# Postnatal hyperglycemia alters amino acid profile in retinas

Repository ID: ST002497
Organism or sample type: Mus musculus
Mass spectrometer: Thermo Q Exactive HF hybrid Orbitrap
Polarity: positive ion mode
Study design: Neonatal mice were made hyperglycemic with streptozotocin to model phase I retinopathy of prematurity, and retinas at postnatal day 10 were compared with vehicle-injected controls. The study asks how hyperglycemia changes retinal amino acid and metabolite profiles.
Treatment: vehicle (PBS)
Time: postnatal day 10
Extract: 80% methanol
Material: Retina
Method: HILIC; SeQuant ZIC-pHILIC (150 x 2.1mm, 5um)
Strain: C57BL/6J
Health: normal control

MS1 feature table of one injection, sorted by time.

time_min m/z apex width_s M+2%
7.60 162.1139 1.7e5 15 -
7.60 136.0637 1.6e5 14 -
7.60 190.1071 1.6e5 229 -
7.60 233.1128 1.3e5 25 -
7.60 203.3239 7.1e4 12 -
7.60 204.9260 6.4e4 15 -
7.60 279.2538 4.3e4 24 -
7.60 202.2274 3.9e4 47 -
7.60 236.1490 3.7e4 32 -
7.60 279.0926 3.7e4 22 -
7.60 78.2677 3.4e4 20 -
7.60 88.3567 3.4e4 20 -
7.60 442.0941 3.1e4 14 -
7.62 178.0722 1.6e5 16 -
7.62 373.0612 1.5e5 18 -
7.62 206.0396 9.3e4 19 -
7.62 119.0353 7.9e4 20 -
7.62 439.1930 6.3e4 15 -
7.62 155.0448 4.4e4 25 -
7.62 461.6252 4.4e4 19 -
7.62 102.0915 3.8e4 19 -
7.62 272.0951 3.7e4 18 -
7.62 147.0761 2.7e4 21 -
7.65 575.1247 1.5e5 18 -
7.65 117.1026 8.0e4 17 -
7.65 203.3183 7.5e4 16 -
7.65 186.1123 7.4e4 20 -
7.65 480.1756 7.2e4 16 -
7.65 291.1579 7.1e4 30 -
7.65 204.9317 6.4e4 10 -
7.65 357.1876 5.6e4 19 -
7.65 876.1153 5.2e4 25 -
7.65 144.0654 4.9e4 16 -
7.65 200.1837 2.7e4 26 -
7.67 269.0068 1.8e5 22 -
7.67 269.1655 1.8e5 7 -
7.67 581.1325 9.0e4 15 -
7.67 204.3340 6.8e4 11 -
7.67 204.0739 6.6e4 19 -
7.67 380.1306 6.4e4 16 -
7.67 204.1710 6.1e4 8 -
7.67 628.3254 4.6e4 45 -
7.67 300.1201 4.2e4 20 -
7.67 157.0782 3.9e4 45 -
7.67 373.1632 3.8e4 8 -
7.67 186.9371 3.7e4 24 -
7.67 132.9646 3.6e4 41 -
7.69 194.0841 1.1e5 41 -
7.69 163.0729 5.9e4 15 -
7.69 89.0553 4.3e4 15 -
7.69 372.0646 4.2e4 18 -
7.69 282.1000 3.5e4 15 -
7.72 271.0913 2.1e5 18 -
7.72 132.0752 1.5e5 20 -
7.72 106.0866 1.4e5 16 -
7.72 184.0578 1.3e5 22 -
7.72 904.7904 4.8e4 43 -
7.72 162.9842 4.0e4 33 -
7.72 115.4049 3.5e4 22 -
7.72 186.9394 3.0e4 28 -
7.74 375.0517 4.8e4 20 -
7.74 603.1140 4.2e4 14 -
7.74 582.1362 2.2e4 5 -
7.76 292.0665 1.2e5 25 -
7.76 222.8174 7.0e4 19 -
7.76 628.3175 3.7e4 22 -
7.76 397.0338 2.8e4 11 -
7.78 180.1454 1.5e5 11 -
7.78 88.0614 9.5e4 8 -
7.78 343.1892 8.8e4 14 -
7.78 133.0989 7.4e4 18 -
7.78 194.0477 6.8e4 5 -
7.78 92.1271 4.7e4 13 -
7.78 356.1559 4.6e4 8 -
7.78 402.1129 4.6e4 14 -
7.78 240.1418 4.1e4 7 -
7.78 353.4310 3.8e4 38 -
7.78 87.0936 2.5e4 18 -
7.80 91.1074 1.8e5 14 -
7.80 128.9535 1.7e5 18 -
7.80 138.1219 9.1e4 17 -
7.80 320.1809 7.4e4 7 -
7.80 74.0872 6.5e4 11 -
7.80 118.4397 4.4e4 16 -
7.80 327.1983 4.4e4 11 -
7.80 336.1589 4.2e4 7 -
7.80 321.2015 4.2e4 8 -
7.80 164.0667 3.5e4 34 -
7.80 80.0501 3.1e4 20 -
7.80 100.5305 3.1e4 30 -
7.80 115.0756 2.8e4 15 -
7.80 78.2680 2.4e4 24 -
7.83 176.0655 1.5e5 11 -
7.83 134.1061 1.2e5 7 -
7.83 183.0827 1.1e5 11 -
7.83 69.0706 9.6e4 14 -
7.83 115.0869 5.6e4 18 -
7.83 117.7346 5.2e4 13 -
7.83 226.1950 3.7e4 34 -
7.83 154.0835 3.6e4 11 -
7.85 235.1647 1.3e5 13 -
7.85 172.0601 1.2e5 13 -
7.85 216.0579 7.3e4 11 -
7.85 140.0680 6.9e4 15 -
7.85 350.2062 6.4e4 16 -
7.85 70.0658 5.7e4 19 -
7.85 129.0659 5.0e4 19 -
7.85 210.0788 4.3e4 11 -
7.85 176.0373 3.3e4 12 -
7.85 895.9017 3.1e4 7 -
7.85 400.8870 3.1e4 12 -
7.85 234.1443 2.8e4 9 -
7.85 147.0762 2.7e4 21 -
7.87 211.0686 1.4e5 16 -
7.87 473.1777 1.2e5 18 -
7.87 119.1128 1.1e5 16 -
7.87 257.1465 8.3e4 13 -
7.87 141.1231 7.7e4 14 -
7.87 117.7323 5.6e4 19 -
7.87 118.4423 5.1e4 12 -
7.87 223.0751 3.8e4 13 -
7.87 132.1567 2.9e4 10 -
7.90 418.1385 6.1e4 17 -
7.90 153.0707 5.7e4 15 -
7.90 218.1381 3.8e4 16 -
7.90 279.2544 3.4e4 17 -
7.90 115.4060 3.0e4 13 -
7.90 244.1175 2.4e4 13 -
7.92 113.1077 1.3e5 29 -
7.92 118.0405 1.1e5 11 -
7.92 201.0866 1.0e5 18 -
7.92 117.9933 8.4e4 16 -
7.92 118.0711 7.6e4 11 -
7.92 118.1028 6.4e4 15 -
7.92 234.0141 5.6e4 13 -
7.92 280.1385 4.4e4 9 -
7.92 876.3189 4.0e4 20 -
7.92 461.6263 3.3e4 20 -
7.92 202.1224 2.9e4 24 -
7.92 106.9719 2.6e4 22 -
7.95 118.0739 1.0e5 6 -
7.95 279.2578 2.7e4 13 -
7.95 74.0867 2.4e4 13 -
7.95 98.0968 2.2e4 16 -
7.95 338.1377 2.1e4 8 -
7.95 100.5320 2.1e4 13 -
7.98 212.1498 7.3e4 39 -
7.98 248.2185 5.4e4 17 -
7.98 227.0635 5.0e4 15 -
7.98 445.1644 3.3e4 38 -
7.98 207.1586 3.2e4 20 -
7.98 405.1094 3.1e4 23 -
7.98 89.0721 3.0e4 30 -
7.98 252.1085 2.2e4 14 -
8.00 156.1067 2.4e5 11 -
8.00 205.1491 2.1e5 11 -
8.00 154.0721 8.7e4 28 -
8.00 192.0240 5.7e4 14 -
8.00 198.1233 5.4e4 71 -
8.00 166.0530 3.6e4 12 -
8.00 148.0427 3.4e4 17 -
8.00 152.0873 3.2e4 8 -
8.00 875.9163 3.1e4 19 -
8.00 253.1470 2.4e4 25 -
8.03 129.1023 1.6e5 18 -
8.03 140.0442 1.2e5 14 -
8.03 200.0358 9.8e4 22 -
8.03 250.0638 7.9e4 20 -
8.03 157.0785 7.1e4 11 -
8.03 420.0936 6.4e4 17 -
8.03 147.0634 5.7e4 14 -
8.03 175.0711 5.0e4 28 -
8.03 437.1152 2.5e4 12 -
8.03 91.0296 2.5e4 24 -
8.06 87.0269 1.9e5 14 -
8.06 203.1386 1.5e5 17 -
8.06 188.0232 1.2e5 8 -
8.06 172.0399 1.2e5 19 -
8.06 212.0382 8.5e4 8 -
8.06 354.1477 6.8e4 13 -
8.06 111.0594 5.2e4 11 -
8.06 178.0537 4.8e4 16 -
8.06 157.0645 4.5e4 13 -
8.06 168.0688 4.2e4 11 -
8.06 213.0939 3.6e4 27 -
8.06 601.3335 3.6e4 24 -
8.06 367.1592 3.6e4 14 -
8.06 365.0546 3.5e4 16 -
8.06 113.0712 3.5e4 14 -
8.06 91.0548 3.3e4 18 -
8.06 356.2904 3.2e4 30 -
8.06 93.0453 2.9e4 17 -
8.06 105.0009 2.9e4 17 -
8.06 244.1902 2.8e4 71 -
8.06 227.0167 2.7e4 15 -
8.06 388.1892 2.3e4 13 -
8.06 591.1263 2.2e4 10 -
8.08 132.0809 2.1e5 17 -
8.08 157.0711 1.9e5 12 -
8.08 431.1686 1.5e5 14 -
8.08 416.1845 1.3e5 15 -
8.08 198.1961 1.3e5 42 -
8.08 228.0351 6.1e4 16 -
8.08 475.1324 5.0e4 15 -
8.08 121.0398 4.9e4 17 -
8.08 191.0845 4.8e4 16 -
8.08 453.1502 3.7e4 14 -
8.08 160.0754 3.3e4 13 -
8.08 315.1578 2.3e4 24 -
8.08 228.0756 2.2e4 15 -
8.08 154.0650 2.1e4 10 -
8.08 209.0684 2.1e4 27 -
8.10 151.0553 1.9e5 16 -
8.10 206.0943 1.6e5 19 -
8.10 107.0658 1.5e5 16 -
8.10 176.1279 1.4e5 15 -
8.10 170.0597 1.1e5 15 -
8.10 361.1454 1.1e5 17 -
8.10 170.9695 7.4e4 15 -
8.10 134.0312 6.6e4 14 -
8.10 253.0062 4.6e4 14 -
8.10 189.0672 4.3e4 14 -
8.10 142.0649 4.3e4 14 -
8.10 161.0917 4.1e4 11 -
8.10 218.1131 3.7e4 11 -
8.10 283.0739 3.7e4 20 -
8.10 104.0727 3.5e4 7 -
8.10 108.0603 3.3e4 14 -
8.10 150.5682 3.1e4 8 -
8.10 149.5509 2.9e4 9 -
8.10 301.1702 2.8e4 16 -
8.10 98.0718 2.7e4 75 -
8.10 83.0746 2.7e4 20 -
8.10 149.5543 2.6e4 14 -
8.10 150.5644 2.6e4 11 -
8.10 679.2220 2.6e4 9 -
8.10 265.0344 2.5e4 18 -
8.10 143.0334 2.3e4 5 -
8.10 383.2169 2.3e4 16 -
8.10 360.1613 2.2e4 13 -
8.10 461.6314 2.1e4 9 -
8.12 133.0602 1.0e5 17 -
8.12 191.0545 9.8e4 15 -
8.12 212.1511 7.7e4 13 -
8.12 130.0652 6.8e4 18 -
8.12 212.0399 6.7e4 8 -
8.12 91.0403 5.9e4 16 -
8.12 143.0728 5.7e4 15 -
8.12 222.8161 4.1e4 5 -
8.12 117.0574 3.0e4 11 -
8.12 139.0803 2.9e4 8 -
8.12 105.0372 2.6e4 16 -
8.15 261.1439 7.3e4 15 -
8.15 147.0766 3.9e4 9 -
8.15 143.0813 2.8e4 15 -
8.15 158.0809 2.4e4 33 -
8.15 117.0566 2.3e4 10 -
8.15 227.1408 2.1e4 15 -
8.17 200.1755 1.4e5 16 -
8.17 209.0182 5.9e4 16 -
8.17 228.0974 4.7e4 12 -
8.17 460.1484 4.6e4 23 -
8.17 161.0919 4.4e4 9 -
8.17 174.1122 3.3e4 19 -
8.17 417.1877 2.9e4 15 -
8.17 166.0531 2.8e4 14 -
8.17 115.0545 2.3e4 11 -
8.19 145.9854 6.3e4 64 -
8.19 160.1080 5.7e4 13 -
8.19 234.0141 5.0e4 11 -
8.19 113.0001 4.5e4 15 -
8.19 246.1298 3.5e4 12 -
8.19 261.1205 3.4e4 68 -
8.19 231.0003 2.8e4 13 -
8.19 275.1596 2.8e4 13 -
8.19 103.9556 2.6e4 52 -
8.19 174.0871 2.1e4 65 -
8.21 205.1490 1.5e5 8 -
8.21 187.0362 1.0e5 16 -
8.21 295.1282 5.9e4 20 -
8.23 322.1864 2.3e4 25 -
8.23 145.0134 2.1e4 28 -
8.26 250.0504 1.5e5 30 -
8.26 227.1134 6.9e4 18 -
8.26 188.1159 4.2e4 12 -
8.26 216.0297 3.9e4 18 -
8.26 148.0427 3.0e4 10 -
8.26 160.0602 2.1e4 11 -
8.28 127.0728 1.6e5 170 -
8.28 111.0557 1.1e5 18 -
8.28 120.0658 6.7e4 22 -
8.28 100.0511 6.6e4 15 -
8.28 289.0530 4.5e4 14 -
8.28 149.0233 3.3e4 70 -
8.28 105.0040 3.2e4 14 -
8.28 105.0299 2.7e4 13 -
8.28 271.0424 2.4e4 14 -
8.30 175.1076 6.0e4 15 -
8.33 201.0519 4.3e4 14 -
8.33 170.9751 4.0e4 11 -
8.33 148.9934 3.4e4 11 -
8.33 223.0337 2.2e4 15 -
8.35 114.0916 2.5e5 162 -
8.35 191.1024 2.4e4 21 -
8.35 199.0632 2.2e4 15 -
8.37 194.0479 2.0e5 25 -
8.37 174.1487 1.2e5 22 -
8.37 477.1624 1.2e5 17 -
8.37 282.0482 1.1e5 17 -
8.37 509.1601 8.8e4 14 -
8.37 173.0419 6.8e4 15 -
8.37 455.1804 3.6e4 17 -
8.37 222.0969 2.9e4 24 -
8.37 102.0918 2.5e4 47 -
8.40 288.0562 6.7e4 15 -
8.40 245.0898 3.4e4 17 -
8.40 256.0586 3.3e4 39 -
8.40 113.0479 2.5e4 17 -
8.42 258.1192 5.9e4 18 -
8.42 395.1052 2.8e4 14 -
8.42 212.0325 2.2e4 50 -
8.44 179.0483 5.5e4 25 -
8.49 204.1340 1.5e5 18 6
8.49 180.0063 2.6e4 15 -
8.49 205.1179 2.2e4 14 -
8.51 417.1238 7.6e4 13 -
8.51 224.1125 4.2e4 26 -
8.51 127.1231 3.7e4 21 -
8.51 144.9274 3.4e4 40 -
8.51 218.9360 2.1e4 32 -
8.54 395.1419 1.2e5 13 -
8.54 104.0898 4.7e4 6 -
8.54 246.0942 3.6e4 22 -
8.56 217.0679 2.2e5 19 -
8.58 245.0763 6.9e4 15 -
8.58 187.0574 5.3e4 22 -
8.58 197.0530 4.7e4 14 -
8.58 213.0947 4.4e4 19 -
8.58 289.0402 4.4e4 17 -
8.58 195.0649 3.4e4 18 -
8.61 152.0233 9.2e4 18 -
8.61 84.0814 8.0e4 10 -
8.61 158.0446 7.0e4 12 -
8.61 162.9842 4.3e4 84 -
8.61 153.0406 3.7e4 23 -
8.61 100.0399 3.0e4 22 -
8.61 238.0739 2.9e4 14 -
8.61 105.0679 2.5e4 6 -
8.63 153.0536 1.7e5 15 -
8.63 152.0907 1.2e5 14 -
8.63 175.0355 8.6e4 18 -
8.63 135.0301 3.7e4 19 -
8.65 188.1277 4.1e4 21 -
8.65 176.9920 3.6e4 15 -
8.65 218.0021 3.4e4 15 -
8.67 104.0516 2.4e5 5 -
8.67 197.1142 1.4e5 14 -
8.67 255.1195 1.3e5 17 28
8.67 215.0647 1.3e5 18 -
8.67 217.1179 1.1e5 21 -
8.67 303.1056 7.1e4 12 -
8.67 234.9174 3.7e4 32 -
8.67 74.0244 3.2e4 14 -
8.67 385.1260 3.1e4 22 -
8.67 203.1388 3.0e4 15 -
8.67 202.9212 2.1e4 29 -
8.67 110.0352 2.1e4 16 -
8.70 155.0101 1.3e5 12 -
8.70 196.0203 9.9e4 16 -
8.70 168.9458 7.0e4 33 -
8.70 173.9963 6.6e4 8 -
8.70 196.0964 3.5e4 16 -
8.70 137.9838 3.2e4 36 -
8.72 198.9739 5.1e4 15 -
8.72 174.9975 4.3e4 18 -
8.72 106.9719 3.9e4 69 -
8.74 130.0601 5.9e4 11 -
8.74 174.0810 3.8e4 11 -
8.79 129.1024 1.4e5 15 -
8.79 281.1352 7.1e4 12 -
8.79 212.0399 4.6e4 22 -
8.79 203.1022 3.0e4 19 -
8.79 203.0523 2.4e4 33 -
8.81 104.0901 2.3e5 9 -
8.81 104.0514 1.2e5 8 -
8.81 130.1126 1.1e5 11 -
8.81 204.0864 4.8e4 56 -
8.81 400.8869 3.2e4 56 -
8.81 216.1226 2.2e4 18 -
8.83 257.0739 1.0e5 14 -
8.83 134.0811 8.6e4 14 -
8.83 269.1351 7.3e4 12 -
8.83 212.1502 5.2e4 29 -
8.83 288.2025 4.3e4 27 -
8.85 118.1092 2.6e5 7 -
8.85 166.0722 2.1e5 11 7
8.85 457.1299 5.0e4 15 -
8.85 268.0139 3.2e4 21 -
8.85 341.1736 3.2e4 12 -
8.85 131.0833 3.1e4 14 -
